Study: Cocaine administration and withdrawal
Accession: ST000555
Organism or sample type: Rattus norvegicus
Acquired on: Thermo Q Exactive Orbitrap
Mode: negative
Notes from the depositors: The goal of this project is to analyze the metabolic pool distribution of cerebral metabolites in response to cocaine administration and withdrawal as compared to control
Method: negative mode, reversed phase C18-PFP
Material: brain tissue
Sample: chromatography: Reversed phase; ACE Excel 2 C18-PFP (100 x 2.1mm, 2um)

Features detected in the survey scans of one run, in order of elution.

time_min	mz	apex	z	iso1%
5.28	287.3	3.2e4	1	25
5.28	542.3	2.9e4	1	56
5.28	895.6	2.5e4	-	-
5.28	372.9	2.4e4	-	-
5.28	701.5	2.2e4	1	53
5.28	257.3	2.1e4	-	-
5.28	928.2	1.7e4	-	-
5.28	784.9	1.7e4	-	-
5.28	956.0	1.3e4	-	-
5.28	929.8	1.3e4	-	-
5.28	431.4	9.7e3	-	-
5.28	688.6	8.3e3	-	-
5.28	415.1	7.8e3	-	-
5.28	742.7	7.1e3	-	-
5.29	882.1	1.6e4	-	-
5.29	284.4	1.6e4	-	-
5.29	906.4	1.3e4	-	-
5.29	910.4	1.3e4	-	-
5.29	349.2	1.3e4	-	-
5.29	129.0	1.2e4	-	-
5.29	757.6	8.4e3	-	-
5.29	633.7	6.1e3	-	-
5.29	649.8	5.9e3	-	-
5.29	421.3	3.3e4	-	-
5.29	897.0	2.0e4	-	-
5.29	904.6	1.6e4	1	71
5.29	894.6	1.5e4	-	-
5.29	903.4	1.3e4	-	-
5.29	475.5	1.2e4	-	-
5.29	953.9	1.1e4	-	-
5.29	481.7	9.8e3	-	-
5.29	817.4	8.1e3	-	-
5.29	893.7	7.7e3	-	-
5.29	978.9	7.2e3	-	-
5.29	805.6	7.0e3	-	-
5.29	675.6	6.4e3	-	-
5.30	353.3	2.5e4	-	-
5.30	455.1	2.0e4	-	-
5.30	450.4	1.9e4	-	-
5.30	837.2	1.5e4	-	-
5.30	856.4	1.5e4	-	-
5.30	451.4	1.3e4	-	-
5.30	615.3	1.1e4	-	-
5.30	687.6	9.0e3	-	-
5.30	934.0	8.7e3	-	-
5.30	493.4	8.5e3	-	-
5.31	393.3	1.7e4	-	-
5.31	908.2	1.4e4	-	-
5.31	883.4	1.3e4	-	-
5.31	971.7	1.1e4	-	-
5.31	456.3	1.0e4	-	-
5.31	650.8	9.6e3	-	-
5.31	807.8	3.5e4	-	-
5.31	634.1	3.0e4	-	-
5.31	397.3	2.9e4	-	-
5.31	810.6	2.8e4	1	48
5.31	783.8	2.5e4	-	-
5.31	427.3	2.4e4	-	-
5.31	891.2	2.3e4	-	-
5.31	633.2	2.3e4	-	-
5.31	459.4	1.7e4	-	-
5.31	946.0	1.3e4	1	47
5.31	371.0	8.8e3	-	-
5.31	641.7	7.4e3	-	-
5.31	562.6	6.8e3	-	-
5.32	599.4	2.3e4	-	-
5.32	921.0	2.3e4	-	-
5.32	321.6	2.0e4	-	-
5.32	691.2	2.0e4	-	-
5.32	723.0	1.9e4	-	-
5.32	420.4	1.8e4	-	-
5.32	748.9	1.7e4	-	-
5.32	663.7	1.7e4	-	-
5.32	197.2	1.5e4	-	-
5.32	404.5	1.5e4	-	-
5.32	866.2	1.4e4	1	83
5.32	652.3	1.2e4	-	-
5.32	760.7	1.1e4	-	-
5.32	909.6	9.4e3	-	-
5.32	838.5	9.2e3	-	-
5.33	661.4	2.7e4	-	-
5.33	758.9	2.7e4	-	-
5.33	895.1	2.5e4	-	-
5.33	598.1	1.1e4	-	-
5.33	588.1	9.4e3	-	-
5.33	169.2	8.0e3	-	-
5.33	709.5	7.6e3	-	-
5.33	727.7	3.6e4	-	-
5.33	310.2	2.3e4	-	-
5.33	355.0	2.3e4	-	-
5.33	408.3	2.0e4	-	-
5.33	560.6	2.0e4	-	-
5.33	818.6	1.8e4	-	-
5.33	512.2	1.7e4	-	-
5.33	101.1	1.6e4	-	-
5.33	441.4	1.4e4	-	-
5.33	502.4	9.5e3	-	-
5.34	943.9	2.8e4	-	-
5.34	971.9	2.5e4	-	-
5.34	365.2	2.3e4	-	-
5.34	639.2	2.2e4	-	-
5.34	689.6	2.0e4	-	-
5.34	143.2	1.7e4	-	-
5.34	823.4	1.7e4	-	-
5.34	685.4	1.7e4	-	-
5.34	113.0	1.6e4	-	-
5.34	476.3	1.6e4	-	-
5.34	666.4	1.5e4	-	-
5.34	165.1	1.3e4	-	-
5.34	705.7	1.2e4	-	-
5.34	553.2	1.2e4	-	-
5.34	488.7	9.1e3	-	-
5.35	285.5	3.5e4	-	-
5.35	878.8	3.0e4	-	-
5.35	518.6	2.6e4	-	-
5.35	671.1	2.2e4	-	-
5.35	365.7	1.9e4	-	-
5.35	584.4	1.9e4	-	-
5.35	667.2	1.8e4	-	-
5.35	423.3	1.8e4	-	-
5.35	480.6	1.7e4	-	-
5.35	933.7	1.7e4	-	-
5.35	532.6	1.6e4	-	-
5.35	258.3	1.2e4	-	-
5.35	652.9	9.8e3	-	-
5.35	984.8	9.7e3	-	-
5.35	672.5	3.3e4	-	-
5.35	897.6	2.5e4	-	-
5.35	896.4	2.2e4	-	-
5.35	812.6	2.1e4	-	-
5.35	221.2	1.7e4	-	-
5.35	934.6	1.7e4	-	-
5.35	183.0	1.7e4	-	-
5.35	728.8	1.5e4	-	-
5.35	367.5	1.4e4	-	-
5.36	617.3	3.2e4	-	-
5.36	870.2	3.1e4	-	-
5.36	899.4	2.4e4	-	-
5.36	930.7	1.8e4	-	-
5.36	490.4	1.6e4	-	-
5.36	561.5	1.5e4	-	-
5.36	904.1	1.2e4	-	-
5.36	881.0	1.1e4	-	-
5.36	638.7	1.1e4	-	-
5.36	820.2	3.4e4	-	-
5.36	271.3	2.9e4	-	-
5.36	199.3	1.0e4	-	-
5.36	952.6	7.9e3	-	-
5.37	809.3	3.0e4	-	-
5.37	958.0	2.6e4	-	-
5.37	292.3	2.4e4	-	-
5.37	349.9	2.3e4	-	-
5.37	865.3	1.4e4	-	-
5.37	448.4	1.4e4	-	-
5.37	433.4	1.2e4	-	-
5.37	105.0	1.0e4	-	-
5.37	450.5	7.8e3	-	-
5.37	123.1	6.9e3	-	-
5.38	387.0	3.8e4	-	-
5.38	521.3	3.2e4	-	-
5.38	708.1	2.7e4	-	-
5.38	513.4	2.7e4	-	-
5.38	499.5	2.4e4	-	-
5.38	479.6	2.3e4	-	-
5.38	650.0	2.3e4	-	-
5.38	372.7	2.0e4	-	-
5.38	115.1	1.9e4	-	-
5.38	316.3	1.9e4	-	-
5.38	729.7	1.8e4	-	-
5.38	356.3	1.8e4	-	-
5.38	948.2	1.8e4	-	-
5.38	693.5	1.8e4	-	-
5.38	362.9	1.7e4	-	-
5.38	249.3	1.6e4	-	-
5.38	692.4	1.6e4	-	-
5.38	451.5	1.3e4	-	-
5.38	362.2	9.8e3	-	-
5.38	147.2	6.4e3	-	-
5.38	916.5	2.9e4	-	-
5.38	612.3	2.7e4	-	-
5.38	129.1	2.4e4	-	-
5.38	213.3	2.4e4	-	-
5.38	667.7	2.2e4	-	-
5.38	472.4	1.9e4	-	-
5.38	389.2	1.9e4	-	-
5.38	393.7	1.7e4	-	-
5.38	398.9	1.6e4	-	-
5.38	357.4	1.6e4	-	-
5.38	927.6	1.6e4	-	-
5.38	744.7	1.5e4	-	-
5.38	841.2	1.1e4	-	-
5.38	477.6	9.7e3	-	-
5.38	370.5	9.5e3	-	-
5.38	233.3	8.7e3	-	-
5.39	377.1	3.6e4	-	-
5.39	172.9	3.5e4	-	-
5.39	846.1	3.5e4	-	-
5.39	625.1	3.2e4	1	51
5.39	337.4	2.8e4	-	-
5.39	429.3	2.7e4	-	-
